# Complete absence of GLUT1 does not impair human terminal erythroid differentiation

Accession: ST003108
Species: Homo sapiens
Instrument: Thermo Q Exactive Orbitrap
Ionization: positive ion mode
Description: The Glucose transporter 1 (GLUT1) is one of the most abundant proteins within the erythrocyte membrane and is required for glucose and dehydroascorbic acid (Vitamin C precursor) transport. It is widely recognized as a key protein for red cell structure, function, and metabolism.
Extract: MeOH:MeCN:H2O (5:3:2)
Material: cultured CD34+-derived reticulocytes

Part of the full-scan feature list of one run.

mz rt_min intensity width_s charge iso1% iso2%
136.0868 3.35 1.2e5 23 1 9 -
124.0506 3.35 7.6e4 23 - - -
113.1076 3.35 7.4e4 19 - - -
74.0608 3.35 5.7e4 32 - - -
150.1024 3.35 4.6e4 13 - - -
149.0820 3.35 3.8e4 28 - - -
87.0559 3.35 2.7e4 28 - - -
123.0918 3.35 2.6e4 31 - - -
126.0662 3.35 1.9e4 19 - - -
130.0974 3.35 1.1e4 30 - - -
119.0817 3.35 1.1e4 12 - - -
110.0841 3.35 9.9e3 16 - - -
96.0812 3.35 8.5e3 9 - - -
86.0734 3.35 6.4e3 4 - - -
139.0864 3.35 6.2e3 10 - - -
86.0844 3.35 6.2e3 6 - - -
161.0820 3.36 6.8e4 26 - - -
177.0769 3.36 2.0e4 11 - - -
106.0403 3.36 1.6e4 10 - - -
123.0666 3.36 1.5e4 11 - - -
159.0664 3.36 1.2e4 27 - - -
193.1082 3.36 1.2e4 26 - - -
809.4881 3.36 1.1e4 17 - - -
94.0657 3.36 9.0e3 3 - - -
452.3937 3.36 8.0e3 16 - - -
114.1279 3.36 7.1e3 9 - - -
178.0850 3.36 6.8e3 12 - - -
165.0769 3.37 2.7e4 21 - - -
202.1085 3.37 2.2e4 29 - - -
336.3253 3.37 1.6e4 2 - - -
98.0605 3.37 9.0e3 17 - - -
180.0765 3.37 8.5e3 24 - - -
162.1024 3.37 8.1e3 25 - - -
610.1830 3.37 7.4e3 33 - - -
512.4149 3.37 7.0e3 6 - - -
112.0872 3.38 2.3e5 23 - - -
110.0716 3.38 1.5e5 28 - - -
96.0561 3.38 7.7e4 18 - - -
96.0687 3.38 4.9e4 18 - - -
152.1180 3.38 4.0e4 13 - - -
84.0644 3.38 3.6e4 19 - - -
112.0508 3.38 3.2e4 17 - - -
180.0958 3.38 3.1e4 27 - - -
177.1132 3.38 2.8e4 13 - - -
125.0822 3.38 2.6e4 32 - - -
179.1288 3.38 2.6e4 15 - - -
82.0658 3.38 2.2e4 11 - - -
94.0530 3.38 1.9e4 22 - - -
142.0974 3.38 1.8e4 10 - - -
139.0976 3.38 1.8e4 12 - - -
178.1084 3.38 1.7e4 11 - - -
121.0761 3.38 1.3e4 13 - - -
88.0956 3.38 1.2e4 14 - - -
111.0793 3.38 1.1e4 27 - - -
82.0424 3.38 1.1e4 29 - - -
136.0504 3.38 1.0e4 27 - - -
98.0798 3.38 9.7e3 12 - - -
233.1499 3.38 9.1e3 8 - - -
129.1216 3.38 8.7e3 11 - - -
108.0685 3.38 8.4e3 23 - - -
86.0373 3.38 8.4e3 18 - - -
168.1129 3.38 8.1e3 16 - - -
149.0945 3.38 7.9e3 23 - - -
162.0897 3.38 7.2e3 7 - - -
243.1351 3.38 7.2e3 6 - - -
344.2884 3.38 6.6e3 3 - - -
208.8906 3.38 5.8e3 5 - - -
101.0714 3.39 1.9e5 35 - - -
84.0563 3.39 3.5e4 10 - - -
115.0504 3.39 2.6e4 11 - - -
199.1802 3.39 2.4e4 97 - - -
164.1010 3.39 2.1e4 14 - - -
154.1336 3.39 2.0e4 12 - - -
139.0737 3.39 2.0e4 16 - - -
114.0916 3.39 1.9e4 96 - - -
129.0659 3.39 1.7e4 12 - - -
115.0868 3.39 1.6e4 16 - - -
103.0870 3.39 1.5e4 17 - - -
97.0401 3.39 1.3e4 21 - - -
188.0928 3.39 1.1e4 31 - - -
798.5339 3.39 1.1e4 24 - - -
90.0556 3.39 9.5e3 31 - - -
408.3675 3.39 8.8e3 21 - - -
137.0708 3.39 7.2e3 9 - - -
734.5663 3.39 6.2e3 8 - - -
274.2735 3.39 6.1e3 9 - - -
68.0503 3.39 5.8e4 19 - - -
71.0612 3.39 4.7e4 19 - - -
107.0607 3.39 3.8e4 17 - - -
76.0400 3.39 3.3e4 17 - - -
75.0560 3.39 2.0e4 16 - - -
84.0450 3.39 2.0e4 18 - - -
117.0660 3.39 1.9e4 16 - - -
808.4845 3.39 1.8e4 18 - - -
167.0925 3.39 1.5e4 17 - - -
199.0937 3.39 1.4e4 38 - - -
74.0482 3.39 1.2e4 19 - - -
89.0715 3.39 1.0e4 30 - - -
231.1430 3.39 6.6e3 19 - - -
154.0609 3.39 6.1e3 3 - - -
168.0765 3.39 6.0e3 4 - - -
702.2118 3.39 5.7e3 12 - - -
284.2942 3.40 1.7e4 3 - - -
712.4895 3.40 1.6e4 13 - - -
105.0451 3.40 1.5e4 21 - - -
79.0424 3.40 1.3e4 25 - - -
93.0453 3.40 1.1e4 20 - - -
394.3522 3.40 9.7e3 36 - - -
213.1460 3.40 9.5e3 34 - - -
133.0632 3.41 9.3e3 8 - - -
102.0747 3.43 9.8e3 32 - - -
204.0877 3.43 6.5e3 6 - - -
955.5883 3.44 2.6e4 3 1 54 -
950.6327 3.44 1.1e4 3 - - -
172.1523 3.44 6.5e3 15 - - -
171.1853 3.45 6.1e3 10 - - -
764.5205 3.45 1.3e5 22 1 46 -
786.5025 3.45 5.8e4 20 1 54 -
812.5150 3.45 2.5e4 24 1 51 -
496.3387 3.45 2.1e4 11 - - -
174.1275 3.45 1.2e4 90 - - -
811.6003 3.45 7.8e3 6 - - -
298.3098 3.46 3.1e4 3 - - -
667.4464 3.46 1.7e4 2 3 101 -
385.3455 3.46 1.5e4 4 - - -
214.1127 3.46 1.4e4 34 - - -
421.3780 3.46 1.1e4 2 - - -
835.6009 3.46 6.5e3 8 - - -
224.9879 3.46 5.9e3 3 - - -
311.2551 3.46 5.3e3 4 - - -
790.5341 3.47 7.2e4 31 1 53 -
447.3435 3.47 1.8e4 3 - - -
795.5709 3.47 1.6e4 29 - - -
652.7715 3.47 1.2e4 2 3 133 -
651.4541 3.47 1.2e4 2 - - -
788.5450 3.47 9.8e3 8 - - -
470.4195 3.47 9.8e3 2 - - -
518.3208 3.47 9.2e3 12 - - -
128.1070 3.47 7.4e3 9 - - -
671.6128 3.47 6.7e3 5 - - -
372.1006 3.47 6.6e3 8 - - -
767.5745 3.47 5.7e3 3 - - -
755.5748 3.47 5.7e3 4 - - -
117.1388 3.47 5.5e3 5 - - -
702.5394 3.48 2.0e4 30 - - -
485.3804 3.48 1.5e4 2 - - -
638.0961 3.48 1.2e4 3 3 93 -
153.0894 3.48 1.1e4 21 - - -
848.5367 3.48 7.7e3 6 - - -
220.1189 3.48 7.5e3 4 - - -
441.3544 3.49 1.5e4 2 - - -
436.3988 3.49 1.2e4 2 - - -
537.5059 3.49 1.1e4 5 - - -
636.4447 3.49 9.3e3 2 3 124 -
119.0897 3.49 8.3e3 18 - - -
621.7693 3.50 1.1e4 2 3 91 -
98.0798 3.50 9.5e3 3 - - -
200.9721 3.51 6.9e3 18 - - -
558.4845 3.51 3.3e4 6 1 42 -
312.3254 3.51 3.3e4 3 - - -
461.3226 3.51 3.0e4 2 - - -
484.3986 3.51 2.7e4 3 - - -
536.5026 3.51 2.5e4 5 - - -
86.0607 3.51 2.1e4 29 - - -
608.7454 3.51 1.8e4 3 - - -
114.0747 3.51 1.8e4 32 - - -
456.3671 3.51 1.2e4 2 - - -
439.3408 3.51 1.1e4 2 - - -
163.0612 3.51 7.7e3 12 - - -
154.1166 3.51 7.7e3 7 - - -
802.5314 3.51 7.2e3 5 - - -
178.0850 3.51 5.9e3 7 - - -
397.3280 3.52 1.4e4 2 - - -
518.4922 3.52 8.8e3 5 - - -
824.5772 3.52 7.8e3 4 - - -
168.1129 3.52 7.6e3 12 - - -
496.4198 3.52 6.8e3 7 - - -
170.0922 3.52 6.1e3 4 - - -
132.0555 3.52 5.6e3 6 - - -
594.0702 3.54 2.0e4 2 3 86 -
130.0862 3.55 6.2e3 17 - - -
137.0708 3.55 6.1e3 4 - - -
447.3436 3.56 2.7e4 3 - - -
579.3947 3.56 2.0e4 3 3 93 -
442.3882 3.56 1.3e4 3 - - -
801.5557 3.56 7.5e3 9 - - -
601.4858 3.56 6.8e3 4 - - -
90.5074 3.56 6.7e3 5 - - -
788.5473 3.56 5.8e3 3 - - -
139.0864 3.57 6.9e3 10 - - -
817.5505 3.57 6.4e3 10 - - -
73.0292 3.57 6.1e3 8 - - -
94.0656 3.57 5.4e3 4 - - -
483.3645 3.57 1.7e4 2 - - -
387.3248 3.58 1.8e4 2 - - -
565.0537 3.58 1.4e4 2 - - -
206.0666 3.58 8.7e3 34 - - -
173.0820 3.58 7.9e3 7 - - -
181.1082 3.58 7.4e3 6 - - -
371.1619 3.58 7.0e3 6 - - -
